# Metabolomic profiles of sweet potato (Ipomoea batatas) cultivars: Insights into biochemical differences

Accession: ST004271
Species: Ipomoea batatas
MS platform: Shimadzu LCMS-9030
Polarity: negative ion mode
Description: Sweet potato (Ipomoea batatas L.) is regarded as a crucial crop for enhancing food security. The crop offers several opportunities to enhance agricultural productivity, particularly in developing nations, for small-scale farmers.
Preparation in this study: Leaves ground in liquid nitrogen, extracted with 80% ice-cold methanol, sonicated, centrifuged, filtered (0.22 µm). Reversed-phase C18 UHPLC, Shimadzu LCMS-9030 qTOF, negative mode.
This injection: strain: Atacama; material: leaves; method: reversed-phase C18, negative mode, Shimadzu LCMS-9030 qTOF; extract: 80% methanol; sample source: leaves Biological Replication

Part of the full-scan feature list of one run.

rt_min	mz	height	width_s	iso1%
3.97	193.375	3.2e3	3	38
3.97	435.076	3.2e3	4	-
3.97	134.036	2.7e3	4	-
3.97	193.552	2.0e3	2	-
3.97	193.667	1.7e3	4	-
3.97	193.488	1.5e3	4	-
3.97	193.701	1.4e3	4	-
3.97	193.832	1.4e3	2	-
3.97	661.180	1.3e3	6	-
3.97	978.207	1.1e3	10	-
3.98	461.110	3.8e3	6	34
3.98	193.343	3.1e3	4	22
3.98	193.519	1.8e3	2	-
3.98	132.985	1.4e3	2	-
3.98	815.178	1.3e3	3	-
3.98	194.013	1.0e3	6	-
3.98	513.105	4.1e3	9	-
3.98	721.177	3.9e3	5	-
3.98	193.362	2.9e3	5	-
3.98	823.215	2.6e3	4	-
3.98	567.176	2.2e3	7	-
3.98	193.325	2.1e3	5	-
3.98	193.412	2.1e3	4	48
3.98	193.568	2.0e3	4	-
3.98	787.170	1.9e3	13	-
3.98	397.008	1.9e3	5	-
3.98	601.161	1.7e3	5	-
3.98	193.685	1.4e3	4	-
3.98	193.995	1.4e3	5	-
3.98	871.174	1.4e3	5	-
3.98	669.183	1.2e3	6	-
3.98	193.966	1.2e3	5	-
3.98	193.930	1.2e3	5	-
3.98	835.201	1.1e3	6	-
3.98	505.266	4.3e3	5	30
3.98	497.110	2.4e3	4	-
3.98	490.108	2.3e3	5	-
3.98	647.143	2.0e3	6	-
3.98	559.146	1.8e3	5	44
3.98	797.195	1.7e3	10	48
3.98	193.474	1.6e3	4	-
3.98	415.153	1.5e3	6	-
3.98	623.159	1.4e3	6	-
3.98	519.092	1.4e3	5	52
3.98	612.183	1.1e3	5	-
3.98	771.181	1.1e3	7	-
3.98	690.138	1.1e3	2	-
3.99	514.991	2.2e3	3	-
3.99	327.089	2.2e3	5	-
3.99	715.131	2.0e3	9	58
3.99	318.074	1.5e3	5	-
3.99	511.966	1.5e3	47	-
3.99	706.150	1.3e3	10	-
3.99	455.157	1.1e3	8	-
3.99	897.290	1.3e3	4	-
3.99	659.259	1.3e3	6	-
3.99	551.121	1.2e3	3	-
3.99	717.149	1.1e3	6	-
3.99	824.214	1.1e3	4	-
3.99	841.133	1.1e3	4	-
3.99	515.517	1.1e3	2	-
4.00	833.199	4.0e3	5	50
4.00	719.167	1.6e3	7	56
4.00	427.126	1.4e3	4	-
4.00	999.278	1.0e3	3	-
4.00	704.136	1.6e3	14	-
4.00	627.116	1.6e3	5	-
4.00	846.203	1.3e3	5	-
4.00	739.146	1.3e3	3	-
4.00	995.233	1.2e3	4	-
4.00	597.125	1.2e3	4	-
4.00	705.148	2.3e3	15	-
4.00	515.627	1.7e3	4	-
4.00	672.203	1.3e3	4	-
4.00	847.213	1.2e3	6	-
4.00	745.262	1.1e3	6	-
4.00	348.191	1.0e3	4	-
4.01	691.132	4.3e3	7	-
4.01	611.180	2.8e3	8	-
4.01	597.111	2.6e3	2	-
4.01	345.110	2.0e3	4	-
4.01	699.136	1.5e3	5	-
4.01	635.149	1.2e3	6	-
4.01	543.116	1.1e3	8	-
4.01	895.189	1.0e3	2	-
4.01	885.191	2.2e3	6	-
4.01	579.137	1.9e3	5	-
4.01	353.012	1.8e3	3	-
4.01	349.153	1.1e3	4	-
4.01	445.079	1.1e3	5	-
4.02	547.240	4.4e3	6	30
4.02	671.200	2.9e3	5	-
4.02	681.173	2.1e3	4	-
4.02	287.096	2.0e3	4	-
4.02	583.069	1.6e3	5	-
4.02	515.277	1.3e3	4	-
4.02	475.123	1.2e3	8	-
4.02	676.145	1.2e3	7	-
4.02	845.198	2.3e3	5	-
4.02	430.155	2.2e3	5	-
4.02	571.077	1.9e3	5	-
4.02	692.136	1.9e3	7	-
4.02	805.207	1.8e3	1	-
4.02	626.137	1.4e3	2	-
4.02	691.263	1.4e3	6	53
4.02	520.250	1.3e3	3	-
4.02	439.162	3.1e3	5	35
4.02	701.131	2.4e3	8	55
4.02	580.144	1.2e3	8	-
4.03	497.336	2.6e3	4	31
4.03	597.221	2.0e3	5	-
4.03	841.258	1.9e3	4	52
4.03	675.136	1.3e3	20	-
4.03	687.115	1.2e3	15	-
4.03	565.233	1.1e3	4	-
4.03	801.190	1.1e3	8	-
4.03	488.981	2.9e3	15	-
4.03	803.223	1.3e3	7	-
4.04	519.246	4.0e3	8	-
4.04	741.214	1.2e3	1	-
4.04	244.488	2.9e3	30	-
4.04	475.256	2.4e3	6	33
4.04	805.202	2.2e3	3	-
4.04	567.118	1.7e3	7	-
4.04	239.129	1.4e3	5	-
4.04	236.979	3.6e3	46	24
4.04	519.146	2.3e3	6	-
4.04	961.245	2.3e3	4	58
4.04	609.220	2.0e3	4	-
4.04	817.297	1.9e3	4	47
4.04	719.428	1.3e3	3	54
4.04	949.320	1.0e3	3	68
4.05	369.121	2.3e3	8	34
4.05	431.136	1.6e3	5	-
4.05	799.214	1.5e3	4	-
4.05	731.188	1.4e3	4	-
4.05	787.345	1.2e3	4	-
4.05	461.074	1.2e3	7	-
4.05	807.219	1.2e3	4	-
4.05	289.074	2.1e3	5	-
4.05	499.184	1.5e3	3	-
4.05	557.173	1.4e3	3	-
4.05	270.091	1.4e3	5	-
4.05	597.388	1.3e3	5	-
4.06	577.194	2.8e3	5	-
4.06	639.176	2.8e3	5	37
4.06	520.246	1.4e3	8	-
4.06	371.135	4.2e3	6	-
4.06	477.235	3.4e3	5	25
4.06	289.112	1.7e3	9	-
4.06	903.447	1.5e3	4	-
4.06	550.259	1.3e3	4	-
4.06	787.230	1.3e3	4	-
4.06	751.251	1.3e3	4	58
4.06	721.144	1.1e3	5	-
4.06	351.095	3.0e3	5	-
4.06	682.224	2.4e3	6	-
4.06	975.261	1.6e3	5	-
4.06	639.138	1.4e3	4	-
4.06	408.016	1.4e3	33	-
4.06	855.187	1.3e3	6	-
4.06	291.091	1.2e3	5	-
4.06	661.158	1.1e3	7	-
4.06	817.193	1.1e3	4	-
4.07	779.319	4.4e3	4	41
4.07	204.008	1.3e3	12	-
4.07	610.214	1.2e3	3	-
4.07	551.270	1.6e3	9	-
4.07	597.101	1.6e3	2	-
4.07	915.261	1.6e3	4	-
4.07	495.151	1.5e3	6	-
4.07	229.144	1.3e3	4	-
4.07	652.218	1.3e3	7	-
4.07	695.199	1.2e3	3	-
4.08	625.142	2.7e3	6	-
4.08	613.197	2.5e3	7	41
4.08	636.239	1.1e3	8	-
4.08	385.152	1.0e3	8	-
4.08	563.215	1.7e3	10	-
4.08	557.225	1.4e3	6	-
4.08	685.090	1.1e3	4	-
4.08	875.228	1.1e3	5	-
4.08	643.063	1.4e3	5	-
4.08	500.101	1.3e3	6	-
4.08	372.138	1.1e3	5	-
4.09	907.235	3.3e3	4	46
4.09	509.217	1.5e3	4	-
4.09	851.209	1.4e3	4	-
4.09	859.105	1.7e3	5	51
4.09	741.249	1.4e3	6	-
4.09	578.198	1.1e3	5	-
4.09	765.209	4.3e3	6	41
4.09	429.171	2.4e3	7	-
4.09	329.067	2.0e3	5	-
4.09	420.196	1.9e3	10	-
4.09	813.231	1.8e3	5	-
4.09	462.996	1.7e3	6	-
4.09	537.172	1.3e3	5	-
4.09	921.251	1.2e3	4	-
4.09	329.001	1.2e3	2	-
4.09	686.174	1.1e3	4	-
4.09	924.361	1.1e3	3	-
4.10	416.990	2.3e3	6	-
4.10	597.109	2.0e3	1	-
4.10	845.382	2.0e3	5	48
4.10	827.023	1.6e3	3	-
4.10	397.153	1.4e3	7	-
4.10	472.087	1.3e3	5	-
4.10	412.027	1.1e3	5	-
4.10	610.149	1.1e3	6	-
4.10	411.203	3.2e3	5	32
4.10	941.148	1.9e3	4	-
4.10	915.202	1.6e3	4	-
4.10	927.261	1.1e3	5	-
4.11	451.062	2.3e3	4	-
4.11	923.357	2.3e3	4	-
4.11	813.007	1.7e3	4	-
4.11	553.172	1.3e3	4	-
4.11	641.249	1.1e3	7	-
4.11	523.184	1.1e3	13	-
4.11	509.107	3.5e3	4	29
4.11	433.245	3.5e3	6	29
4.11	249.062	3.2e3	4	-
4.11	867.330	2.9e3	4	51
4.11	555.209	2.0e3	5	-
4.11	501.141	1.4e3	6	-
4.11	565.229	1.1e3	5	-
4.11	314.991	3.0e3	4	-
4.11	367.141	2.6e3	4	-
4.11	635.236	2.6e3	8	-
4.11	727.249	1.7e3	7	-
4.11	453.142	1.7e3	7	-
4.11	353.034	1.3e3	4	-
4.11	407.186	1.2e3	7	-
4.11	949.240	1.2e3	4	-
4.11	931.326	1.1e3	4	-
4.12	493.112	2.6e3	5	32
4.12	845.251	2.5e3	4	55
4.12	829.128	2.2e3	4	51
4.12	541.099	1.9e3	5	-
4.12	411.131	1.5e3	5	-
4.12	309.102	1.2e3	11	-
4.12	651.232	1.2e3	3	-
4.12	839.186	1.1e3	7	-
4.12	622.204	1.1e3	5	-
4.12	933.120	1.1e3	6	-
4.12	659.238	1.1e3	2	-
4.12	479.117	2.7e3	6	-
4.12	927.162	2.4e3	6	39
4.12	829.311	1.6e3	7	-
4.12	637.250	1.4e3	8	-
4.12	511.056	1.3e3	4	-
4.12	829.260	1.3e3	5	-
4.12	573.164	1.1e3	4	-
4.12	357.123	1.1e3	3	-
4.12	387.166	1.1e3	10	-
4.12	751.301	1.0e3	5	-
4.13	435.129	2.1e3	5	-
4.13	533.131	1.8e3	6	-
4.13	443.048	1.7e3	4	-
4.13	579.151	1.7e3	6	-
4.13	891.329	1.6e3	4	-
4.13	445.151	1.6e3	4	-
4.13	474.102	1.4e3	7	-
4.13	799.251	1.4e3	3	-
4.13	371.208	1.3e3	5	-
4.13	675.194	1.1e3	4	-
4.13	853.224	2.4e3	3	48
4.13	385.187	1.6e3	5	-
4.13	779.324	1.5e3	2	-
4.13	869.208	1.4e3	2	-
4.13	973.337	1.4e3	6	-
4.13	555.184	4.0e3	4	21
4.13	545.204	2.7e3	5	36
4.13	496.948	2.3e3	49	-
4.13	913.409	1.5e3	3	54
4.13	875.211	1.4e3	4	53
4.13	521.197	1.4e3	5	-
4.13	383.174	1.4e3	5	-
4.14	577.272	1.9e3	3	-
4.14	625.142	1.7e3	5	-
4.14	623.159	1.6e3	7	-
4.14	667.317	1.4e3	6	-
4.14	735.159	1.3e3	16	-
4.14	451.207	1.3e3	5	-
4.14	739.180	1.2e3	7	-
4.14	703.132	3.1e3	7	-
4.14	597.102	2.2e3	7	-
4.14	398.132	1.9e3	5	-
4.14	689.247	1.4e3	8	-
4.14	827.245	1.4e3	4	-
4.14	583.206	1.4e3	7	-
4.14	465.270	1.3e3	7	-
4.14	591.247	1.3e3	9	-
4.14	569.194	1.1e3	3	-
4.14	392.202	1.1e3	4	-
4.15	915.424	2.7e3	4	61
4.15	493.184	2.7e3	5	-
4.15	539.190	1.9e3	5	-
4.15	610.206	1.9e3	8	-
4.15	617.283	1.6e3	5	-
4.15	535.181	1.3e3	3	-
4.15	893.183	1.3e3	5	-
4.15	595.141	1.2e3	6	-
4.15	496.195	1.1e3	11	-
4.15	473.097	3.4e3	5	37
4.15	485.162	1.1e3	6	-
4.15	493.076	1.0e3	3	-
4.15	369.062	3.4e3	5	-
4.15	593.281	2.6e3	6	33
4.15	547.196	2.5e3	8	-
4.15	577.282	2.2e3	5	-
4.15	665.299	1.9e3	5	-
4.15	377.182	1.7e3	13	-
4.15	333.109	1.6e3	4	-
4.15	839.300	1.2e3	3	-
4.15	579.285	1.2e3	5	-
4.15	335.117	1.2e3	5	-
4.15	727.353	1.1e3	4	-
4.15	441.176	1.0e3	4	-
4.16	469.221	3.4e3	8	26
4.16	495.191	3.4e3	10	-
4.16	411.166	2.8e3	5	27
4.16	823.558	1.6e3	4	-
4.16	627.117	1.2e3	3	-
4.16	557.134	1.1e3	4	-
4.16	391.198	3.3e3	4	-
4.16	659.241	1.5e3	6	-
4.16	419.229	1.4e3	4	-
4.16	679.264	1.2e3	6	-
4.16	501.202	1.2e3	5	-
4.16	525.198	1.7e3	8	50
4.16	481.173	1.6e3	6	-
4.16	615.270	1.6e3	8	-
4.16	621.313	1.3e3	13	-
4.16	291.091	1.2e3	6	-
4.16	221.067	1.0e3	10	-
4.17	459.188	3.1e3	4	-
4.17	621.148	2.7e3	4	35
4.17	471.221	1.7e3	7	-
4.17	225.062	1.7e3	12	-
4.17	581.265	1.6e3	6	-
4.17	567.213	1.0e3	6	-
4.17	603.210	2.4e3	6	39
4.17	611.209	1.7e3	2	-
4.17	455.159	1.6e3	4	-
4.17	381.123	1.1e3	4	-
4.17	596.305	1.1e3	5	-
4.18	477.105	3.6e3	4	-
4.18	473.239	1.1e3	5	-
4.18	945.598	3.6e3	3	50
4.18	595.282	3.5e3	10	-
4.18	725.343	2.9e3	5	-
4.18	711.398	2.8e3	4	-
4.18	423.168	1.9e3	5	-
4.18	470.170	1.2e3	2	-
4.18	583.241	4.4e3	5	53
4.18	513.203	3.7e3	6	-
4.18	775.473	2.4e3	4	44
4.18	389.255	1.4e3	8	-
4.18	717.478	1.2e3	4	-
4.18	789.483	1.1e3	4	-
4.19	637.288	2.5e3	8	-
4.19	665.287	1.9e3	2	-
4.19	791.491	2.2e3	4	45
4.19	611.191	2.1e3	3	-
4.19	244.986	1.7e3	27	-
4.19	576.234	1.6e3	4	57
4.19	575.266	1.5e3	7	-
4.19	835.347	1.1e3	5	-
4.19	703.261	1.1e3	1	-
4.20	712.401	1.5e3	4	-
4.20	409.119	1.4e3	2	-
4.20	409.164	1.4e3	5	-
4.20	707.245	1.1e3	2	-
4.20	571.237	2.4e3	8	-
4.20	408.121	1.4e3	5	-
4.20	709.253	1.4e3	4	-
4.20	607.297	1.1e3	11	-
4.20	973.135	1.0e3	4	-
4.20	887.451	2.0e3	5	-
4.20	941.183	1.1e3	3	-
4.21	380.017	2.6e3	6	-
4.21	511.176	1.6e3	5	-
4.21	515.213	1.2e3	3	-
4.21	465.178	4.4e3	5	27
4.21	319.166	1.8e3	4	-
4.21	919.198	1.7e3	4	65
4.21	327.088	4.3e3	11	22
4.21	647.291	1.7e3	2	-
4.21	570.237	1.7e3	5	-
4.21	381.013	1.5e3	6	-
4.21	470.169	1.3e3	4	-
4.21	496.116	1.3e3	7	-
4.21	330.070	1.2e3	6	-
4.21	469.055	1.1e3	9	-
4.22	467.214	3.8e3	5	25
4.22	299.020	3.0e3	6	24
4.22	271.025	2.5e3	6	-
4.22	867.238	1.4e3	3	-
